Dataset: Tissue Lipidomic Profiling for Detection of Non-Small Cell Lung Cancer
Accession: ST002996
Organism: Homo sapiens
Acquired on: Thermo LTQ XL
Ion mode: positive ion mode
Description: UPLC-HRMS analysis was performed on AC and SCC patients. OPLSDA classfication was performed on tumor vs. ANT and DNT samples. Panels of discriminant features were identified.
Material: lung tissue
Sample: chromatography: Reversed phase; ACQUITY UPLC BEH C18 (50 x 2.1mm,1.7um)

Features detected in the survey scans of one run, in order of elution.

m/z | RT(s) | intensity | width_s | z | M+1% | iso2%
381.0792 | 182 | 9.0e5 | 49 | - | - | -
955.5687 | 183 | 3.2e6 | 9 | 1 | 64 | 22
586.4679 | 183 | 2.5e6 | 16 | 1 | 40 | -
205.0682 | 183 | 8.0e5 | 24 | - | - | -
975.6664 | 183 | 6.2e5 | 6 | 1 | 77 | -
410.3176 | 183 | 5.5e5 | 8 | - | - | -
642.4365 | 183 | 4.8e5 | 18 | 1 | 60 | -
939.5952 | 184 | 4.4e6 | 7 | 1 | 61 | 18
122.0813 | 184 | 3.4e6 | 81 | - | - | -
442.4003 | 184 | 2.8e6 | 28 | 1 | 23 | -
834.5844 | 184 | 6.7e5 | 23 | - | - | -
858.5838 | 184 | 6.3e5 | 81 | 1 | 46 | 29
962.6721 | 184 | 6.2e5 | 5 | 1 | 74 | -
948.6561 | 184 | 6.1e5 | 5 | - | - | -
371.1008 | 184 | 4.4e5 | 8 | - | - | -
103.8476 | 185 | 1.2e6 | 7 | - | - | -
640.5355 | 185 | 1.2e6 | 13 | 1 | 37 | -
812.5415 | 185 | 9.7e5 | 9 | 1 | 44 | -
619.4903 | 185 | 9.5e5 | 13 | - | - | -
266.1725 | 185 | 7.6e5 | 18 | - | - | -
140.0681 | 185 | 7.4e5 | 14 | - | - | -
432.2995 | 185 | 4.5e5 | 9 | - | - | -
104.0709 | 185 | 4.4e5 | 22 | - | - | -
457.2769 | 186 | 1.7e6 | 10 | 1 | 20 | -
424.1640 | 188 | 1.8e6 | 36 | - | - | -
528.4622 | 188 | 9.4e5 | 20 | 1 | 35 | -
102.0918 | 189 | 3.4e6 | 95 | - | - | -
619.6135 | 189 | 6.9e5 | 14 | - | - | -
467.4090 | 190 | 9.5e5 | 13 | - | - | -
421.4511 | 190 | 5.9e5 | 23 | - | - | -
146.1651 | 190 | 4.6e5 | 55 | - | - | -
759.6271 | 190 | 4.4e5 | 14 | - | - | -
606.4488 | 191 | 6.5e6 | 14 | 1 | 37 | 9
377.3887 | 191 | 2.1e6 | 14 | 1 | 35 | -
826.5947 | 191 | 1.8e6 | 17 | 1 | 63 | -
303.3042 | 191 | 1.7e6 | 10 | - | - | -
647.6440 | 191 | 1.0e6 | 23 | - | - | -
212.2008 | 191 | 9.0e5 | 7 | - | - | -
552.4386 | 191 | 8.6e5 | 12 | 1 | 40 | -
925.5191 | 191 | 8.5e5 | 19 | 1 | 59 | -
226.2163 | 191 | 7.9e5 | 13 | - | - | -
615.2153 | 191 | 7.2e5 | 13 | - | - | -
198.1851 | 191 | 7.1e5 | 19 | - | - | -
339.3730 | 191 | 6.8e5 | 21 | - | - | -
450.3187 | 191 | 6.5e5 | 21 | - | - | -
468.3450 | 191 | 5.3e5 | 15 | - | - | -
722.5341 | 191 | 4.6e5 | 7 | - | - | -
691.5378 | 191 | 4.4e5 | 15 | - | - | -
774.5629 | 192 | 4.3e6 | 17 | 1 | 54 | -
697.6570 | 192 | 1.6e6 | 8 | 1 | 35 | -
617.2126 | 192 | 1.5e6 | 12 | - | - | -
596.5094 | 192 | 1.5e6 | 9 | 1 | 44 | -
528.4981 | 192 | 1.3e6 | 19 | 1 | 35 | -
254.2476 | 192 | 1.1e6 | 13 | - | - | -
268.2634 | 192 | 1.0e6 | 12 | - | - | -
240.2319 | 192 | 9.3e5 | 14 | - | - | -
422.2925 | 192 | 7.6e5 | 10 | - | - | -
376.2976 | 192 | 7.1e5 | 8 | - | - | -
296.2943 | 192 | 6.9e5 | 15 | - | - | -
304.3080 | 192 | 6.3e5 | 7 | - | - | -
353.3520 | 192 | 6.3e5 | 12 | - | - | -
339.3668 | 192 | 5.9e5 | 9 | - | - | -
578.4542 | 192 | 4.8e5 | 12 | - | - | -
620.6165 | 192 | 4.7e5 | 7 | - | - | -
636.4594 | 192 | 4.6e5 | 15 | 1 | 48 | -
798.5263 | 192 | 4.6e5 | 20 | - | - | -
596.3916 | 193 | 6.3e5 | 12 | - | - | -
508.3761 | 193 | 5.3e5 | 14 | - | - | -
136.0617 | 193 | 4.9e5 | 177 | - | - | -
620.4919 | 193 | 4.7e5 | 20 | - | - | -
391.4042 | 194 | 2.2e6 | 12 | 1 | 26 | -
834.5269 | 194 | 2.1e6 | 15 | 1 | 55 | -
552.4828 | 194 | 1.5e6 | 10 | - | - | -
355.3683 | 194 | 1.0e6 | 14 | 1 | 37 | -
756.5528 | 194 | 9.6e5 | 15 | 1 | 57 | -
817.5018 | 194 | 7.4e5 | 12 | 1 | 53 | -
353.3886 | 194 | 6.5e5 | 16 | - | - | -
648.6472 | 194 | 5.1e5 | 22 | - | - | -
434.3604 | 194 | 4.9e5 | 50 | - | - | -
495.3303 | 194 | 4.6e5 | 8 | - | - | -
772.5476 | 196 | 4.4e6 | 16 | 1 | 47 | -
624.4462 | 196 | 1.6e6 | 9 | 1 | 32 | -
338.5144 | 196 | 1.2e6 | 14 | 1 | 21 | -
378.3341 | 196 | 9.6e5 | 56 | - | - | -
619.2105 | 196 | 7.2e5 | 13 | - | - | -
326.3778 | 197 | 1.3e6 | 16 | - | - | -
386.3991 | 197 | 1.0e6 | 16 | - | - | -
852.6103 | 197 | 7.3e5 | 13 | 1 | 66 | -
368.3522 | 197 | 6.3e5 | 37 | - | - | -
492.4170 | 197 | 5.4e5 | 12 | - | - | -
319.3036 | 197 | 4.6e5 | 108 | - | - | -
407.3324 | 198 | 5.5e6 | 82 | 1 | 13 | -
419.4358 | 198 | 4.5e5 | 27 | - | - | -
447.3461 | 198 | 4.5e5 | 18 | - | - | -
816.5741 | 199 | 6.6e6 | 19 | 1 | 48 | -
798.5635 | 199 | 3.3e6 | 64 | 1 | 50 | -
564.4021 | 199 | 2.0e6 | 11 | 1 | 40 | -
815.5616 | 199 | 1.4e6 | 12 | - | - | -
796.5459 | 199 | 1.3e6 | 13 | 1 | 54 | -
419.3151 | 199 | 1.1e6 | 20 | 1 | 31 | -
